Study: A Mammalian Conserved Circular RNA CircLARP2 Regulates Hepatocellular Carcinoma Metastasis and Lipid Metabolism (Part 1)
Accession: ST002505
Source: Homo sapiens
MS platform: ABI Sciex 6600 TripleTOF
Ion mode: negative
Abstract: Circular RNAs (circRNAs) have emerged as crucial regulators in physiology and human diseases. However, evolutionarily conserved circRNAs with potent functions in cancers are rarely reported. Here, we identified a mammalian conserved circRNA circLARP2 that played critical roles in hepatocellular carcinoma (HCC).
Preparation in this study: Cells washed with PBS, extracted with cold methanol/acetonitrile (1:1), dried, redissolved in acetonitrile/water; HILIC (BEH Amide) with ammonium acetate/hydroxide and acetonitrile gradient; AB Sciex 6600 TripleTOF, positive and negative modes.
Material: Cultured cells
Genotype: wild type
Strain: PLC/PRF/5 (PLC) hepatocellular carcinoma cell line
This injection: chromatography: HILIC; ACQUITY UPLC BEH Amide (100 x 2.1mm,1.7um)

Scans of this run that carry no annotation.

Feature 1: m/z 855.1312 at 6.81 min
146.041	12
655.044	12
686.072	12
686.112	36
696.138	12
696.386	12
702.060	24
708.067	24
708.089	12
708.104	12
794.970	12
795.046	12
855.142	100

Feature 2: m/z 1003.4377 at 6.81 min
558.583	3
702.321	3
855.118	6
855.155	6
1000.261	3
1003.428	100

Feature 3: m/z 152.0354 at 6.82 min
45.994	100

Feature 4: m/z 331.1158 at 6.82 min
72.012	4
78.959	43
81.993	4
93.048	8
96.970	4
110.077	4
137.037	6
145.100	12
152.994	8
154.064	100
171.007	12
202.122	11
215.150	25
301.149	6

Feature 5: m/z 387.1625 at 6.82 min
78.960	25
96.970	50
127.049	50
141.059	25
145.053	25
145.063	25
152.997	75
154.063	25
158.088	25
168.027	25
171.009	100
184.068	25
201.098	25
387.158	50

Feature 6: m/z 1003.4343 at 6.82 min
686.087	18
686.333	3
959.381	6
959.424	3
1003.428	100

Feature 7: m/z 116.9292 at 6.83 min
99.926	100

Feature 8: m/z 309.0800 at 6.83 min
88.038	5
93.045	8
100.042	5
108.060	5
132.030	28
136.060	8
137.033	13
154.061	100

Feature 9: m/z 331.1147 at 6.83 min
78.961	39
93.049	6
96.967	4
102.058	4
109.044	4
110.077	6
134.045	4
137.040	10
145.098	8
152.995	10
154.061	100
158.129	10
171.009	16
215.146	6

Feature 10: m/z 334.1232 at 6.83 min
78.959	38
95.023	9
96.011	19
96.958	9
137.042	19
145.095	9
150.974	9
152.995	19
153.002	19
154.063	100
171.005	38
172.012	38
179.050	28
196.077	28

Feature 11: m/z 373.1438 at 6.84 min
78.963	67
88.042	33
96.005	33
113.039	67
114.021	33
127.052	100
131.044	67
137.069	33
144.081	33
145.093	33
168.023	67
181.068	67
182.041	67
240.104	67

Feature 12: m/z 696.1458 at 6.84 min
158.923	2
176.936	2
272.953	2
328.049	2
335.057	2
346.048	2
396.982	2
397.004	4
408.018	10
439.268	4
441.240	4
664.109	46
665.123	4
696.153	100

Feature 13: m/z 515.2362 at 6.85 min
71.016	33
89.021	33
96.005	33
100.038	67
114.048	33
114.057	33
119.035	67
128.040	33
160.059	33
172.111	100
179.041	33
179.079	33
299.099	67
400.177	67

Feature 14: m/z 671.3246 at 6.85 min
101.027	6
119.035	9
252.156	3
406.231	15
450.237	15
501.078	3
515.186	3
515.230	9
516.168	3
586.245	3
627.332	3
627.353	6
627.371	3
671.327	100

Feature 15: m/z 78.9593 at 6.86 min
62.965	75
78.961	100

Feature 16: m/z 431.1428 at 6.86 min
59.017	100
96.011	67
115.045	33
130.053	67
131.041	67
131.053	33
135.032	33
143.046	67
174.028	33
208.029	67
228.063	33
240.066	33
311.090	67
358.163	33

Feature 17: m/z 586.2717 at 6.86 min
100.038	9
119.032	9
160.062	9
311.098	18
365.164	9
387.063	9
529.114	9
584.437	9
586.273	100

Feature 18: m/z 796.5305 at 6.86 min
575.257	4
586.262	7
586.283	4
587.120	4
587.270	4
752.481	4
752.504	11
775.406	4
796.528	100

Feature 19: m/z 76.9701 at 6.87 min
59.969	100
76.968	50

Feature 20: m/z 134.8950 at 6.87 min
59.964	100
75.009	100

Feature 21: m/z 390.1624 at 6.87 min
59.010	33
78.958	33
109.043	33
126.020	33
127.052	100
134.046	33
143.049	33
171.007	33
174.036	33
255.101	33
255.126	33
255.151	67
267.119	33
298.149	33

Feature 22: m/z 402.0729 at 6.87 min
71.016	12
78.959	12
96.967	12
110.076	23
127.053	12
154.064	92
162.081	47
163.097	23
180.983	12
184.079	12
206.066	89
225.100	100

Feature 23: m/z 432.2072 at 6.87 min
96.969	19
115.049	19
116.034	19
128.037	19
131.049	37
135.050	19
154.063	37
202.118	19
206.070	56
225.087	37
225.109	37
358.166	100
358.193	37
388.187	56

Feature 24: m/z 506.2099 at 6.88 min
113.034	6
145.059	9
185.053	6
225.054	32
242.078	24
259.105	9
286.104	9
325.116	12
342.141	100
358.169	9
372.144	9
386.166	36
462.188	21
506.209	73

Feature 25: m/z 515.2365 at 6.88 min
59.009	7
89.025	14
114.060	14
119.040	36
145.058	7
160.057	7
225.054	14
242.074	14
294.148	14
342.139	29
386.166	21
462.188	14
506.212	29
515.230	100

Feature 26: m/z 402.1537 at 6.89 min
110.075	25
134.048	25
145.096	38
154.063	91
162.077	38
167.046	25
182.043	25
202.129	25
206.070	100
215.150	38
225.100	91
225.110	38
301.151	63
313.145	25

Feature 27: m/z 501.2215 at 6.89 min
59.016	25
100.038	25
101.024	100
114.055	100
131.047	25
160.060	25
239.072	75
240.064	25
280.131	25
300.040	25
343.160	25
370.186	25
457.265	25

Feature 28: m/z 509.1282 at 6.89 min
71.010	20
113.027	100
161.046	60
169.067	20
179.060	40
221.060	20
221.074	20
239.059	20
263.078	40
293.095	20
346.048	20
347.058	20

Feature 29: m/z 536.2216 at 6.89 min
61.986	18
61.997	9
113.031	9
126.065	9
154.063	9
211.035	23
228.065	23
272.081	18
328.125	51
372.154	81
416.181	23
448.158	23
492.191	86
536.219	100

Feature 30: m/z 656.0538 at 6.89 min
96.969	33
211.001	33
271.104	33
305.011	67
326.993	100
328.046	33
432.003	33
498.019	33
536.189	33
537.195	33
558.071	33
595.998	33
596.074	33
610.062	67

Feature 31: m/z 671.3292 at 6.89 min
59.014	15
100.039	30
100.045	45
101.023	30
119.033	45
252.163	15
296.160	15
321.135	45
406.240	94
406.254	100
450.237	76
656.007	15
656.047	30
656.086	15

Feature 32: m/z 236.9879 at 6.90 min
43.003	30
81.048	15
88.038	8
93.046	23
110.073	100
120.979	30
127.047	8
137.036	15
138.984	8
154.061	93
155.067	15
174.964	8

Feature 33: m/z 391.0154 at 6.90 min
59.017	26
64.950	13
74.028	96
113.031	52
127.052	52
134.049	39
143.047	26
154.010	52
154.059	26
171.001	26
171.044	100
196.071	39
214.991	39
271.099	26

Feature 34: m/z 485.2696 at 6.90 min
74.025	33
78.962	67
84.009	33
115.049	33
116.072	33
127.052	100
154.017	33
154.059	67
155.046	33
158.045	33
171.040	67
177.036	67
214.987	33
270.158	33

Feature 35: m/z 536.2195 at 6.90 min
61.987	14
211.037	31
228.057	13
245.086	7
272.092	7
328.125	50
329.146	7
372.149	38
416.172	15
435.168	12
448.167	14
492.200	81
493.186	12
536.222	100

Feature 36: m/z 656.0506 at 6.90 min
134.049	33
210.995	67
211.005	33
305.021	100
326.986	100
328.026	33
328.043	33
357.018	33
372.143	33
375.030	33
406.971	67
448.998	33
492.188	33
520.993	67

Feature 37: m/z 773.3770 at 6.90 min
375.033	9
656.025	9
656.058	9
656.230	4
725.362	4
743.361	13
773.376	100

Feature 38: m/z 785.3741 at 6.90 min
656.050	7
741.324	7
773.364	21
773.387	21
785.375	100

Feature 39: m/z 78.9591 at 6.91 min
61.966	50
62.965	100

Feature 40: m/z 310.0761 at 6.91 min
59.011	10
61.988	10
67.034	10
78.963	10
93.046	20
100.042	20
110.074	80
115.003	20
133.018	20
137.042	20
154.065	100
155.062	30
163.095	20
225.096	40

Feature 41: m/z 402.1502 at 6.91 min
78.963	9
88.040	9
96.974	18
110.063	9
154.063	44
158.919	9
162.077	18
167.036	9
199.006	9
200.016	9
206.062	26
207.078	9
214.045	18
225.098	100

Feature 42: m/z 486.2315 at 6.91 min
115.051	50
145.058	50
154.061	50
155.045	50
225.096	100
237.139	50
329.147	50
367.031	50
456.218	100
456.236	50
468.204	50
486.228	100

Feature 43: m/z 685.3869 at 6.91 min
134.051	2
210.993	2
241.132	2
261.129	2
294.037	2
383.211	3
566.094	3
596.339	3
625.057	3
634.048	5
634.097	3
655.368	17
667.365	3
685.392	100

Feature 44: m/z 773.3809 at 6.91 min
355.215	8
375.039	25
376.039	8
631.037	8
655.350	16
667.343	8
685.384	100
686.098	8
713.349	8
725.337	8
725.360	8
730.368	8
743.351	25
755.356	16

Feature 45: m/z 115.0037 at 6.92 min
97.930	100

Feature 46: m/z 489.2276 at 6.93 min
115.045	40
119.029	20
145.054	20
171.042	40
172.071	20
172.110	20
313.148	40
354.204	20
385.156	20
415.190	100
429.181	40
445.198	80
458.207	40
489.223	80

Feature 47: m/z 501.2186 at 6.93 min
59.011	7
100.038	7
114.051	7
119.034	7
142.046	7
160.064	7
220.080	13
221.050	7
239.066	7
280.115	7
343.156	7
415.193	7
445.198	7
501.224	100

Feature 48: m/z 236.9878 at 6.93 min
42.998	100
120.609	20
120.978	40
138.988	40

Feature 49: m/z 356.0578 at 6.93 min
100.038	100
100.052	50
143.039	50
144.047	50
154.063	50
176.047	100
178.038	100
179.032	100
181.041	50

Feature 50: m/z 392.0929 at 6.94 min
59.016	100
61.988	100
74.023	100
86.022	50
89.023	50
100.042	75
101.024	50
113.031	50
119.035	50
154.017	75
171.007	50
171.038	75
196.075	50
307.123	50

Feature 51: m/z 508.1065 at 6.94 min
96.969	7
154.059	7
214.084	7
241.014	7
244.080	7
346.051	28
367.054	7
375.036	7
465.184	7
508.111	100

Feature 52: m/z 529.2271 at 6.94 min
96.009	50
115.001	50
146.051	100
241.014	50
346.061	100
383.200	50
413.223	100
414.177	50
414.200	100
440.154	50
485.218	50
485.246	100
494.257	50
508.108	100

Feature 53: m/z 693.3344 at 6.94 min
632.011	7
632.036	7
632.060	7
648.265	20
648.282	7
649.281	7
693.338	100

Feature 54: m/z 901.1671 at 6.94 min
323.032	6
572.124	6
634.037	3
648.286	3
693.319	11
693.338	9
694.300	3
717.987	3
898.313	3
901.166	100

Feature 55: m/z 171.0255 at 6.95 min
78.956	100
95.025	33

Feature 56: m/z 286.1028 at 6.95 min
78.956	100
127.088	100
171.077	100

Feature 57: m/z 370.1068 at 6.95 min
59.013	33
61.989	33
100.044	100
119.038	100
135.045	67
148.967	67
154.057	33
188.934	33
307.123	33

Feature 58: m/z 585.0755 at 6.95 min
80.916	33
96.970	33
307.110	33
408.018	33
424.985	100
495.261	33
525.246	67
525.271	67

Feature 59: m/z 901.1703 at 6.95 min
154.059	4
225.094	4
323.032	5
346.059	2
572.111	4
573.106	2
634.076	2
657.070	2
729.407	4
746.039	2
766.110	2
781.058	4
841.070	4
901.162	100

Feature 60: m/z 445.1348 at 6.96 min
61.987	100
113.034	25
134.040	25
145.063	25
154.068	75
155.044	25

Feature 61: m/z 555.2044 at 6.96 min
119.035	5
154.059	5
163.102	5
225.100	100
291.747	5
475.986	5
555.211	5

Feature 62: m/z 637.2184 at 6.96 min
86.026	8
119.034	16
220.081	8
307.115	100
308.111	8
375.044	8
517.021	8
517.999	8

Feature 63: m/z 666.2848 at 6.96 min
300.120	14
307.115	70
375.022	14
400.174	14
666.294	100

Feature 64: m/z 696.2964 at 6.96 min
225.096	12
254.115	24
475.171	12
475.198	77
664.098	12
666.051	24
666.123	12
666.294	24
696.304	100

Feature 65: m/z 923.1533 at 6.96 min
475.186	5
572.104	9
572.124	5
679.038	5
696.115	5
696.267	9
696.282	14
696.393	9
696.408	5
743.132	5
768.055	5
863.144	5
879.923	5
923.152	100

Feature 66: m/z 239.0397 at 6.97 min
42.999	8
59.016	24
61.992	49
78.959	39
81.049	24
87.009	24
93.045	44
108.059	24
110.066	16
110.078	24
137.038	39
148.964	16
154.063	100
223.026	24

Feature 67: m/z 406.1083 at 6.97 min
59.014	33
61.992	67
100.038	33
101.014	33
119.032	100
154.064	67
171.007	33
307.108	33
321.128	67

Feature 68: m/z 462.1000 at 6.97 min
78.966	15
88.038	8
96.963	8
100.038	8
119.030	8
119.043	8
132.023	8
145.059	8
241.001	15
241.016	23
300.050	100
307.110	15
342.133	15
462.106	31

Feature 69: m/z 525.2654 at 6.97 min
101.023	6
115.051	6
154.057	12
160.060	6
211.117	12
307.115	12
329.093	12
409.259	6
451.269	18
495.245	12
495.264	18
525.271	100

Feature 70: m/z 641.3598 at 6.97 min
95.976	7
195.049	7
324.075	7
517.990	7
525.261	29
525.278	7
526.244	7
597.330	7
641.360	100

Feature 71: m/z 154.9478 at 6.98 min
40.023	16
59.018	100
65.014	8
72.990	8
76.975	24
81.037	8
81.049	24
82.046	8
93.053	24
94.043	8
94.052	16
109.038	24
136.943	8

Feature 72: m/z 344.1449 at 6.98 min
59.014	33
118.050	33
128.036	100
146.048	33
154.059	33
176.040	67

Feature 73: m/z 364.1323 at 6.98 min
61.987	33
163.970	33
171.079	33
176.047	100
183.965	33

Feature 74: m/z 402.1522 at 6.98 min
74.023	25
110.078	75
154.063	100
176.040	25
225.094	75

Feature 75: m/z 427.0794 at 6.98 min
59.013	50
78.959	50
114.054	50
154.056	50
158.919	100
180.060	50
280.005	100
367.038	50

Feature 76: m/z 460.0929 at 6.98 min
147.067	50
207.042	50
207.064	50
225.094	50
269.086	50
280.026	50
283.013	50
416.052	50
416.072	100
430.174	50
430.218	100
460.088	50

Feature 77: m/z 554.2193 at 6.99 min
225.109	100
269.072	100
434.176	100

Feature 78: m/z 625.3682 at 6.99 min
80.915	25
171.002	25
258.036	25
370.211	25
424.973	50
465.990	25
554.198	25
554.222	25
554.251	50
566.094	50
625.366	100

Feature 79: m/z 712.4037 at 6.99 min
165.033	7
553.045	7
625.247	7
625.331	7
625.373	7
626.351	13
712.400	100

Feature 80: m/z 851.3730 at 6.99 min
307.113	50
712.385	50
712.407	50
851.362	100

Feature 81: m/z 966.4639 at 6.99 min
307.103	10
851.325	10
851.358	10
851.379	10
966.475	100

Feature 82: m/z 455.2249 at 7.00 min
127.050	100
145.056	33
172.108	33
265.150	33
291.054	33
292.079	33
300.206	33

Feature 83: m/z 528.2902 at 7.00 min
171.046	29
184.068	29
210.094	29
211.042	58
228.070	58
269.077	29
272.093	29
280.023	58
328.136	92
372.149	58
413.251	44
448.162	58
492.185	100
528.284	44

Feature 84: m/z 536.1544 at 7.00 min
61.988	100
152.995	25
154.063	25
180.069	25
255.086	25
258.043	25
280.026	25
311.085	25
328.136	50
329.017	25
372.149	50
492.189	75
492.207	50
528.287	50

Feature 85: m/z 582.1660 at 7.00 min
89.023	11
101.027	11
142.046	11
179.065	54
197.091	11
221.066	43
281.090	43
341.105	100
383.126	54
425.115	22
427.128	22
443.128	22
443.152	22
580.212	22

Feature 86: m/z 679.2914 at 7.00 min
133.010	1
424.982	1
442.158	1
547.198	3
555.976	3
555.999	4
578.241	3
585.338	3
591.234	10
635.215	3
635.251	21
635.304	3
677.158	3
679.291	100

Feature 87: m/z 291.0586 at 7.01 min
78.956	50
118.053	50
150.007	50
152.995	50
153.079	50
185.051	50
192.980	50
207.040	100

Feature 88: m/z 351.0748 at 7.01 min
128.036	33
181.058	33
207.042	100
225.064	67
271.023	67

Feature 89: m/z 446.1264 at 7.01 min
115.049	11
128.034	22
154.063	100
181.070	11
207.032	11
221.056	11
221.069	11
225.052	33
247.040	11
269.063	11
282.000	11
293.962	11
369.138	11
416.156	11

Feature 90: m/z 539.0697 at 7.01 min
113.022	25
128.037	34
145.063	34
171.011	25
185.054	17
239.149	17
247.090	42
258.032	25
280.016	25
283.145	17
313.141	17
354.199	25
428.212	34
458.215	100

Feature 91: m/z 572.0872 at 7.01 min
171.009	20
225.045	20
247.093	20
269.074	30
280.016	49
291.066	20
308.094	20
408.160	20
458.221	20
485.045	20
528.048	30
528.071	30
528.197	20
572.087	100
